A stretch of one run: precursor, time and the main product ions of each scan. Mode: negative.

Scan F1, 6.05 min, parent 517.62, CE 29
MZ:280.27; y:4
MZ:281.31; y:4
MZ:341.43; y:4
MZ:385.30; y:71
MZ:386.29; y:22
MZ:427.43; y:100
MZ:428.48; y:35
MZ:487.44; y:5
MZ:517.50; y:6

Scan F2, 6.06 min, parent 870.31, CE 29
MZ:504.22; y:13
MZ:519.32; y:43
MZ:520.48; y:13
MZ:723.42; y:39
MZ:749.53; y:54
MZ:750.64; y:15
MZ:792.79; y:22
MZ:793.67; y:17
MZ:807.78; y:17
MZ:808.55; y:100

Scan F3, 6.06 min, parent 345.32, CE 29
MZ:313.36; y:100
MZ:314.35; y:20
MZ:331.30; y:29
MZ:332.26; y:8

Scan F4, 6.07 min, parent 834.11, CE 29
MZ:671.60; y:4
MZ:699.67; y:26
MZ:700.73; y:100
MZ:701.72; y:45
MZ:702.70; y:13
MZ:741.76; y:19
MZ:742.80; y:98
MZ:743.71; y:34
MZ:744.81; y:13

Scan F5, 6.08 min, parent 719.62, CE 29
MZ:255.22; y:6
MZ:391.31; y:2
MZ:483.36; y:100
MZ:484.46; y:14
MZ:627.57; y:11
MZ:628.64; y:21
MZ:629.62; y:7
MZ:702.61; y:3

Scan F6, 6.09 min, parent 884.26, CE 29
MZ:535.28; y:4
MZ:723.47; y:16
MZ:749.54; y:25
MZ:750.46; y:7
MZ:793.39; y:4
MZ:806.44; y:16
MZ:807.80; y:27
MZ:808.48; y:100
MZ:820.49; y:3
MZ:822.55; y:3

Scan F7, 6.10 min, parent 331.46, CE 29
MZ:313.23; y:100
MZ:314.26; y:25
MZ:331.27; y:25

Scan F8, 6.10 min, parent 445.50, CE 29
MZ:176.96; y:4
MZ:190.93; y:12
MZ:295.34; y:5
MZ:313.29; y:100
MZ:314.28; y:22
MZ:331.35; y:19
MZ:415.37; y:38
MZ:416.42; y:13
MZ:427.42; y:15
MZ:428.41; y:5

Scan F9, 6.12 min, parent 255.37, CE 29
MZ:211.16; y:1
MZ:236.25; y:1
MZ:237.18; y:10
MZ:238.24; y:1
MZ:255.14; y:100

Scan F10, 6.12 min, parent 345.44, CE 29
MZ:313.32; y:100
MZ:314.33; y:22
MZ:331.28; y:29
MZ:332.31; y:7

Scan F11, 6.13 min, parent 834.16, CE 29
MZ:671.72; y:3
MZ:699.76; y:24
MZ:700.75; y:100
MZ:701.76; y:44
MZ:702.68; y:13
MZ:741.95; y:22
MZ:742.74; y:92
MZ:743.67; y:38
MZ:744.70; y:11
MZ:816.69; y:3

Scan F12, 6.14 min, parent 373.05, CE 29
MZ:331.39; y:4
MZ:341.32; y:100
MZ:342.43; y:21
MZ:354.55; y:3
MZ:355.33; y:9
MZ:356.43; y:4
MZ:359.32; y:35
MZ:360.42; y:7
MZ:373.17; y:5

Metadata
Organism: Nicotiana tabacum
Material: leaf
Strain: White Burley
Method: LC-MS negative ion mode, Thermo LTQ
Title: M-CMV infected Nicotiana tabacum
Accession: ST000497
